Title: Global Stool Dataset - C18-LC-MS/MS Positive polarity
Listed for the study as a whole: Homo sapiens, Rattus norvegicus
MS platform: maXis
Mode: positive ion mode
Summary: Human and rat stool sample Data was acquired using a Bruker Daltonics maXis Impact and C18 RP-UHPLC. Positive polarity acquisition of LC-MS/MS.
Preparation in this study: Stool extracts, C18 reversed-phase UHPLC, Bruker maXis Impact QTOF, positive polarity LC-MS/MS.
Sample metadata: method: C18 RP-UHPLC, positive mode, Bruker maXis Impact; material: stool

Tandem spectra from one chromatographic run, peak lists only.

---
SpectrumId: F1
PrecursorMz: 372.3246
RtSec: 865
m_z: [132.995, 142.939, 147.118, 151.987, 168.981, 176.075, 177.052, 237.159, 251.978, 260.204, 265.191, 276.996, 285.220, 286.151, 290.136, 325.213, 327.225, 328.245, 329.703, 330.238, 370.260, 372.324]
ab: [108, 103, 104, 106, 103, 126, 137, 112, 119, 112, 106, 121, 104, 110, 122, 112, 248, 106, 104, 113, 106, 999]

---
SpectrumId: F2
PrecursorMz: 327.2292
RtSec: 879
m_z: [152.947, 157.101, 194.865, 199.026, 210.886, 212.886, 215.193, 215.888, 217.887, 220.868, 228.894, 230.862, 230.894, 233.900, 235.895, 240.871, 253.907, 261.893, 262.906, 277.989, 325.211, 327.228]
ab: [54, 54, 70, 56, 180, 56, 55, 185, 94, 90, 151, 75, 60, 114, 97, 103, 67, 101, 60, 54, 93, 999]

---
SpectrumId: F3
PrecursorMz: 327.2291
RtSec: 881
m_z: [116.973, 117.959, 202.866, 212.878, 215.888, 217.886, 220.867, 230.864, 232.866, 233.901, 235.897, 240.873, 243.883, 244.886, 251.914, 252.920, 263.887, 293.052, 310.876, 325.178, 325.214, 327.228]
ab: [99, 84, 79, 73, 189, 78, 82, 73, 58, 140, 146, 69, 141, 117, 65, 72, 59, 57, 61, 67, 145, 999]

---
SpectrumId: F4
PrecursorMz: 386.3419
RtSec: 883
m_z: [135.167, 151.865, 188.089, 189.159, 203.101, 246.200, 257.086, 263.169, 297.152, 317.068, 338.339, 341.141, 341.215, 343.115, 343.222, 370.307, 370.348, 371.314, 384.282, 384.326, 384.442, 386.342]
ab: [48, 46, 55, 62, 53, 79, 47, 55, 72, 54, 61, 56, 50, 98, 79, 71, 55, 66, 59, 52, 60, 999]

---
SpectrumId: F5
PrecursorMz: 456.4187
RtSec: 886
m_z: [94.064, 146.914, 158.992, 162.175, 165.084, 172.122, 225.048, 233.084, 241.254, 319.191, 326.201, 332.234, 342.247, 343.229, 356.299, 409.154, 411.284, 412.353, 428.352, 440.386, 454.280, 456.420]
ab: [55, 54, 61, 62, 50, 53, 52, 68, 56, 67, 52, 61, 56, 87, 57, 61, 52, 55, 57, 79, 53, 999]

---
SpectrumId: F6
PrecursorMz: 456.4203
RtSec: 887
m_z: [111.118, 132.990, 140.999, 143.872, 162.051, 211.101, 215.911, 243.928, 245.178, 255.061, 273.112, 299.201, 301.140, 321.244, 343.178, 350.169, 386.115, 395.167, 409.355, 440.402, 441.392, 456.419]
ab: [58, 59, 74, 68, 64, 73, 80, 75, 63, 73, 68, 68, 64, 73, 59, 59, 78, 63, 62, 59, 61, 999]

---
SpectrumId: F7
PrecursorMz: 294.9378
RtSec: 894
m_z: [115.963, 116.974, 117.958, 119.956, 120.954, 121.956, 127.952, 133.975, 139.975, 139.998, 148.959, 158.964, 167.005, 167.036, 211.947, 213.942, 223.150, 229.954, 231.949, 233.953, 247.966, 268.132]
ab: [731, 81, 999, 402, 90, 82, 94, 114, 82, 81, 79, 161, 92, 92, 279, 110, 85, 114, 186, 82, 119, 106]

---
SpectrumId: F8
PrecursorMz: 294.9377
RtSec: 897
m_z: [107.086, 115.964, 116.973, 117.959, 119.955, 120.954, 133.976, 135.971, 158.989, 176.943, 196.970, 208.111, 212.948, 229.155, 229.959, 230.957, 231.947, 231.986, 234.183, 249.963, 256.256, 293.208]
ab: [66, 999, 65, 934, 314, 75, 197, 79, 67, 85, 74, 74, 87, 76, 181, 72, 107, 76, 84, 140, 69, 84]

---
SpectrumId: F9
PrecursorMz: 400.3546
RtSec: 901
m_z: [175.100, 177.986, 189.004, 191.105, 193.122, 203.030, 226.952, 230.155, 233.038, 233.166, 244.171, 247.133, 261.026, 266.183, 273.152, 295.090, 309.178, 355.205, 364.203, 366.179, 398.344, 400.356]
ab: [57, 53, 46, 47, 45, 43, 46, 44, 45, 45, 51, 55, 45, 50, 48, 43, 46, 43, 49, 49, 203, 999]

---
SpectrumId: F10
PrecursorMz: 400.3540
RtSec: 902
m_z: [115.962, 133.975, 153.023, 170.961, 172.136, 177.981, 190.899, 233.078, 235.088, 245.075, 245.150, 255.897, 285.187, 309.185, 311.195, 337.151, 357.967, 373.192, 382.437, 398.230, 398.345, 400.356]
ab: [74, 52, 50, 48, 61, 48, 45, 65, 49, 54, 47, 48, 53, 79, 51, 46, 47, 48, 57, 64, 130, 999]

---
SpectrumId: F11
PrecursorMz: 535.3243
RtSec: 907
m_z: [93.070, 156.983, 187.003, 198.084, 221.059, 249.184, 282.956, 290.952, 295.039, 299.979, 301.206, 309.158, 336.797, 341.185, 347.115, 363.798, 381.796, 408.793, 424.810, 454.794, 533.383, 535.324]
ab: [113, 137, 118, 109, 111, 120, 124, 106, 106, 115, 137, 142, 109, 106, 111, 128, 146, 221, 219, 109, 142, 999]

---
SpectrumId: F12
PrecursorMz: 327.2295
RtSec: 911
m_z: [98.961, 115.964, 158.963, 192.874, 202.868, 210.880, 211.881, 212.880, 215.890, 216.894, 220.873, 222.864, 230.860, 233.899, 235.897, 243.888, 245.884, 251.906, 261.897, 263.892, 325.212, 327.229]
ab: [114, 90, 75, 89, 85, 135, 97, 85, 141, 77, 76, 107, 133, 131, 80, 105, 74, 128, 107, 100, 259, 999]
